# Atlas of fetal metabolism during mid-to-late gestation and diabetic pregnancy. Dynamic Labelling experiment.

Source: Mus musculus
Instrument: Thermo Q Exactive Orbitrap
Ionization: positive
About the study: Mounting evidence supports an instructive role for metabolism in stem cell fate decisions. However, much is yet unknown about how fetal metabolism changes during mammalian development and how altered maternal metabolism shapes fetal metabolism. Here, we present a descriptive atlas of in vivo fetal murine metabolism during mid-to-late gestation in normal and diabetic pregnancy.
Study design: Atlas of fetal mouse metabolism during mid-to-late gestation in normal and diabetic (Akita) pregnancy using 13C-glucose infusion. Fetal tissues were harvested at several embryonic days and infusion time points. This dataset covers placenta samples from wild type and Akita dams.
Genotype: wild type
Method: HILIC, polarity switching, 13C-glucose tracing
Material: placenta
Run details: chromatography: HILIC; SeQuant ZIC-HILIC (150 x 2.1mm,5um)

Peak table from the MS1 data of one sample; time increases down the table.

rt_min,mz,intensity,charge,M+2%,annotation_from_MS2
5.06,112.1121,4.3e6,-,-,C7H14N+
5.06,128.9531,4.3e5,-,-,
5.11,138.0545,1.1e7,1,-,C7H8NO2+
5.11,115.0502,6.9e5,1,-,
5.11,133.0604,5.2e5,-,-,
5.11,90.0552,2.3e5,-,-,
5.11,155.0421,1.6e5,-,-,
5.11,186.1118,9.4e4,-,-,
5.16,170.0918,2.1e6,1,1,C7H12N3O2+
5.16,234.0761,6.9e5,-,-,
5.16,166.0857,5.3e5,1,-,C9H12NO2+
5.16,244.0781,2.0e5,1,-,
5.16,204.0860,1.3e5,-,-,
5.16,250.0499,1.2e5,1,-,
5.16,162.1119,1.2e5,-,-,C7H16NO3+
5.22,72.0812,6.9e5,1,-,
5.22,112.0506,3.4e5,1,5,
5.22,124.0867,3.4e5,1,-,
5.22,148.0963,2.6e5,1,-,
5.28,104.0707,1.5e6,1,-,
5.28,217.0674,2.1e5,1,-,
5.28,267.0575,1.4e5,1,-,
5.28,266.0736,1.1e5,1,-,
5.34,188.1274,2.7e5,1,-,
5.39,174.0381,2.4e5,-,-,
5.50,130.0859,8.0e5,1,-,C6H12NO2+
5.50,113.1154,3.1e5,-,-,
5.50,121.0315,1.7e5,1,5,
5.50,216.1222,1.5e5,1,-,
5.50,203.1383,1.0e5,1,-,
5.56,182.0806,2.4e6,1,-,C9H11NO3 [M+H]+
5.56,176.1275,1.4e6,1,1,C8H18NO3+
5.56,165.0541,1.1e6,1,-,
5.56,136.0753,1.1e6,1,-,C8H10NO+
5.56,166.0718,5.3e5,1,-,
5.56,123.0438,4.5e5,1,-,
5.56,119.0489,2.8e5,1,-,
5.56,166.0527,2.6e5,-,-,
5.56,70.0656,2.1e5,-,-,
5.56,147.0435,1.9e5,1,-,
5.56,226.0440,1.5e5,-,-,
5.66,192.1223,2.3e5,-,-,
5.66,169.0350,2.2e5,-,-,
5.66,189.1227,2.1e5,1,-,
5.66,240.1080,2.1e5,1,-,
5.66,161.0915,1.4e5,-,-,
5.66,134.0808,1.1e5,-,-,
5.66,88.0760,1.0e5,-,-,
5.66,100.0758,9.9e4,-,-,
5.72,116.0705,3.4e7,1,-,
5.72,212.0943,8.1e6,1,5,C7H18NO4S+
5.72,152.0562,8.6e5,1,-,
5.72,70.0656,6.9e5,1,-,
5.72,284.0976,4.0e5,1,-,
5.72,247.0566,2.5e5,-,-,
5.72,194.0839,1.5e5,-,-,
5.72,117.0676,1.3e5,-,-,
5.72,224.1119,1.1e5,1,-,
5.72,80.9482,1.1e5,-,-,
5.72,213.0150,1.0e5,-,-,
5.72,327.1568,1.0e5,-,-,
5.72,239.1379,9.6e4,1,-,
5.77,116.0661,2.4e5,-,-,
5.83,160.0964,2.5e6,1,-,C7H14NO3+
5.83,146.0807,1.1e6,-,-,
5.83,175.0569,3.1e5,-,-,
5.83,259.0914,1.9e5,-,-,
5.83,306.0794,1.6e5,-,-,
5.83,114.0913,1.6e5,-,-,
5.83,282.1183,1.1e5,-,-,
5.88,143.0811,1.5e6,1,-,
5.88,152.0703,1.7e5,-,-,
5.88,262.1273,1.6e5,1,-,
5.94,175.1069,9.4e5,-,-,
5.94,102.0914,6.1e5,-,-,C5H12NO+
5.94,128.9532,3.9e5,-,-,
5.94,174.1479,2.0e5,-,-,
5.94,101.0595,1.0e5,-,-,
5.99,190.1432,2.2e5,-,-,
6.04,162.1062,3.0e6,-,-,
6.09,118.0861,9.2e6,-,-,
6.09,162.1047,3.3e6,-,-,
6.09,204.1223,9.6e5,-,-,
6.09,162.1006,6.9e5,-,-,
6.09,279.1901,5.3e5,-,-,
6.09,103.0391,4.8e5,-,-,
6.09,277.2108,3.8e5,-,-,
6.09,160.1213,3.6e5,-,-,
6.14,162.1118,5.2e8,1,1,C7H16NO3+
6.14,321.2370,2.3e6,1,-,
6.14,120.0652,2.0e6,1,-,
6.14,163.1091,1.9e6,-,-,
6.14,323.2161,1.6e6,1,-,C14H31N2O6+
6.14,274.0909,1.6e6,-,-,C11H16NO7+
6.14,310.1117,1.2e6,-,-,C11H20NO9+
6.14,332.0935,1.1e6,1,-,
6.14,102.0914,8.5e5,-,-,C5H12NO+
6.14,292.1013,7.8e5,-,-,N-acetylneuraminate; C11H19NO9 [M+H-H2O]+
6.14,319.2579,3.7e5,-,-,
6.14,160.1553,2.6e5,-,-,
